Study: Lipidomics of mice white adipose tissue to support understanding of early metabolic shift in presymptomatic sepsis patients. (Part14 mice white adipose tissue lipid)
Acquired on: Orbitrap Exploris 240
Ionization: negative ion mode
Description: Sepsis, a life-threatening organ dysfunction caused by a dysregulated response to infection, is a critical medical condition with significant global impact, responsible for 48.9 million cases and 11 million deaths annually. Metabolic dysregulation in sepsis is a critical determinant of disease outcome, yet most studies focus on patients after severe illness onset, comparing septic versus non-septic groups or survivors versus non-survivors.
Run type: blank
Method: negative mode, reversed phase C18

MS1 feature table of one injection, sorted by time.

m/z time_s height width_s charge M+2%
290.873 909 2.4e4 10 - -
653.809 910 2.5e4 10 - -
740.339 911 3.4e4 43 - -
659.825 912 2.7e4 44 - -
284.899 912 4.1e4 16 - -
369.905 913 2.5e4 38 - -
656.814 914 2.9e4 39 - -
262.893 914 2.3e4 22 - -
735.844 915 2.5e4 42 - -
732.177 916 2.8e4 24 - -
771.685 918 2.6e4 7 - -
525.866 918 2.6e4 51 - -
252.916 918 2.4e4 44 - -
702.810 918 3.0e4 36 - -
308.917 918 2.8e4 7 - -
880.215 918 2.6e4 15 - -
660.825 918 2.5e4 7 - -
724.802 918 2.4e4 16 - -
754.693 919 3.4e4 15 - -
363.941 919 2.6e4 24 - -
763.576 920 3.2e4 25 - -
436.877 920 6.0e4 243 - -
774.675 920 2.8e4 12 - -
657.827 920 2.3e4 14 - -
208.936 921 3.2e4 41 - -
384.862 922 2.9e4 11 - -
627.805 922 2.8e4 16 - -
430.860 922 2.7e4 39 - -
526.853 923 2.6e4 9 - -
527.871 924 2.6e4 17 - -
711.837 925 2.8e4 36 - -
378.275 925 2.5e4 20 - -
793.801 926 2.4e4 4 - -
724.873 926 2.3e4 9 - -
884.483 926 3.1e4 45 - -
628.250 926 2.4e4 6 - -
773.809 927 3.2e4 6 - -
416.846 928 3.3e4 25 - -
375.877 928 2.8e4 18 - -
806.196 928 2.4e4 11 - -
